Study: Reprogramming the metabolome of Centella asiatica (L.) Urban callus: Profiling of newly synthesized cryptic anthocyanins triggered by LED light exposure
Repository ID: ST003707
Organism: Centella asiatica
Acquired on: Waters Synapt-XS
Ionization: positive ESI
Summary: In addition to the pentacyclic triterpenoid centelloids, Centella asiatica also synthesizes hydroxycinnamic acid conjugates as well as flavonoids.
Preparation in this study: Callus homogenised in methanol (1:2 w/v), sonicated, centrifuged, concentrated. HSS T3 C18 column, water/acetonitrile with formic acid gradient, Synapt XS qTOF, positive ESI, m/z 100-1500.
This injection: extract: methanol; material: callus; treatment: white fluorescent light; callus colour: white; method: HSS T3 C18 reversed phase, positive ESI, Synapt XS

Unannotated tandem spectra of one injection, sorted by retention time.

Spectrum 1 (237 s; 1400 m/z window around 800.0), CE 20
* 249.078=100
* 317.120=66
* 317.112=60

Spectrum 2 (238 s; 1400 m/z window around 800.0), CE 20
* 166.101=100
* 249.084=79
* 249.092=65

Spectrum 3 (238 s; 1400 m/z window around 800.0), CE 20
* 166.103=100
* 317.111=54
* 317.081=32

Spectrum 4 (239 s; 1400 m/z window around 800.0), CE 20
* 169.109=100
* 169.116=84

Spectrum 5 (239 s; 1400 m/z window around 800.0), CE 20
* 145.058=100

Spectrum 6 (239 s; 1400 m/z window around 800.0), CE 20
* 249.086=100

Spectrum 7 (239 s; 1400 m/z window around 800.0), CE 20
* 249.074=100

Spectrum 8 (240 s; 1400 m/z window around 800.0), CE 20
* 249.082=100
* 317.113=50
* 317.134=27

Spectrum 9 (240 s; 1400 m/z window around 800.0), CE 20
* 317.100=100
* 317.120=54

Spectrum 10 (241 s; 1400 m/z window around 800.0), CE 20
* 145.061=100
* 317.117=60

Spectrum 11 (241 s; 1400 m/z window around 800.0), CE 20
* 227.127=100
* 317.108=99
* 249.079=89
* 249.086=85
* 317.122=70

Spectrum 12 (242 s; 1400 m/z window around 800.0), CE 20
* 249.087=100
* 317.105=42
* 317.126=26
* 317.088=22

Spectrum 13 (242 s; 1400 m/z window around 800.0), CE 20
* 166.103=100
* 249.081=97
* 317.110=83
* 317.135=38
* 317.085=22

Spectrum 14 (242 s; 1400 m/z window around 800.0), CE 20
* 227.120=100
* 317.101=75
* 317.116=67
* 317.081=36

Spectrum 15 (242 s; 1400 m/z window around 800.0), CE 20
* 127.047=100
* 317.109=95
* 249.084=74
* 227.127=69
* 249.092=69
* 227.118=54

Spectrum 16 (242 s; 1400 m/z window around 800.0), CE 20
* 145.067=100
* 317.114=93
* 127.046=92
* 249.096=85
* 249.085=84
* 227.122=71
* 249.073=67
* 317.087=53

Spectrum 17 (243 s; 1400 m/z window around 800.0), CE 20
* 317.112=100
* 249.084=81
* 227.120=68
* 317.083=29
* 317.134=13

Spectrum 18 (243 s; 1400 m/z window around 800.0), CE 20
* 317.110=100
* 227.124=95
* 145.062=91
* 249.084=89
* 317.121=70
* 231.080=65
* 317.095=58
* 312.164=37
* 312.145=11
* 317.071=9

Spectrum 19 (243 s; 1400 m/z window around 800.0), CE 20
* 227.124=100
* 249.077=80
* 249.089=71
* 145.062=64
* 127.047=56
* 317.123=56
* 317.110=49
* 317.081=38
* 312.144=17
* 318.105=16
* 312.159=16

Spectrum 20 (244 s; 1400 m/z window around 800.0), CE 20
* 127.049=100
* 317.105=88
* 227.119=81
* 249.080=65
* 105.028=48
* 145.063=43
* 145.056=42
* 127.040=19
* 317.064=4

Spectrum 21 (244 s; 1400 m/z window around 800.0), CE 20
* 227.121=100
* 105.027=71
* 127.051=62
* 317.098=58
* 317.112=58
* 145.062=52
* 231.070=43
* 249.079=36
* 145.067=34
* 249.092=33
* 227.136=24
* 317.142=11

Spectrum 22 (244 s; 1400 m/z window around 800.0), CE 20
* 227.119=100
* 249.081=100
* 317.106=94
* 145.061=92
* 127.049=86
* 227.112=55
* 231.068=45
* 317.127=32
* 317.082=23
* 317.142=18
* 227.100=16

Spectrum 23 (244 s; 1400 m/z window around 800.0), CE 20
* 127.051=100
* 317.112=89
* 249.084=85
* 227.119=73
* 105.029=59
* 145.059=55
* 227.104=44
* 166.101=36
* 231.077=28
* 231.064=24
* 317.072=11
* 317.064=6

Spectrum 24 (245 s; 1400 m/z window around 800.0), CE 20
* 227.123=100
* 317.115=97
* 127.051=93
* 145.062=83
* 249.088=81
* 249.077=73
* 166.098=55
* 231.065=43
* 317.087=41
* 231.077=37
* 105.031=35
* 312.157=30
* 312.138=20
* 166.088=19
* 312.172=15
* 317.053=4

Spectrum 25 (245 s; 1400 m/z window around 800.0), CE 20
* 127.049=100
* 249.088=69
* 317.119=61
* 249.077=57
* 227.128=55
* 317.100=50
* 105.028=43
* 231.070=43
* 145.062=43
* 169.110=30
* 317.084=30
* 145.053=25
* 227.112=24
* 227.100=19
* 249.105=19
* 312.158=18
* 318.128=14
* 333.110=12
* 333.088=11
* 318.108=9
* 312.131=4
* 312.186=4

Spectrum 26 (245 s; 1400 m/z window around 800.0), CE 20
* 317.109=100
* 227.123=87
* 127.050=75
* 249.084=73
* 145.063=61
* 105.028=58
* 231.071=56
* 312.155=32
* 227.100=31
* 317.085=25
* 231.058=18
* 318.120=17
* 312.177=5

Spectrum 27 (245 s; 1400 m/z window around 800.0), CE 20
* 127.049=100
* 249.083=94
* 317.097=94
* 227.120=93
* 127.053=93
* 317.118=75
* 145.062=66
* 105.029=51
* 231.074=39
* 231.065=35
* 105.019=20
* 312.172=20
* 127.036=19
* 227.100=19
* 312.154=17
* 318.106=13
* 318.131=9
* 312.191=4
* 317.148=3

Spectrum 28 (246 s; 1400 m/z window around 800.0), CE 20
* 227.122=100
* 127.049=70
* 249.083=64
* 317.115=64
* 145.062=60
* 317.092=52
* 105.027=39
* 231.069=34
* 318.110=24
* 227.095=17
* 231.052=16
* 312.169=12
* 105.035=11
* 312.152=10
* 318.132=6
* 317.158=4

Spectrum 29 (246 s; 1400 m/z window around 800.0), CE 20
* 317.114=100
* 227.123=92
* 127.049=86
* 249.077=79
* 249.089=71
* 145.064=63
* 105.029=52
* 231.070=46
* 317.086=35
* 231.079=33
* 227.100=20
* 312.148=17
* 273.071=16
* 312.173=10

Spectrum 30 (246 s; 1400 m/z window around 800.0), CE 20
* 227.127=100
* 127.051=88
* 317.110=84
* 249.083=75
* 227.117=71
* 145.060=70
* 105.028=60
* 231.066=32
* 249.098=31
* 227.097=25
* 318.121=25
* 312.163=24
* 213.061=23
* 166.101=22
* 277.124=19
* 231.053=16
* 318.147=5
* 317.071=4
* 317.155=4
* 312.191=3
* 312.138=2
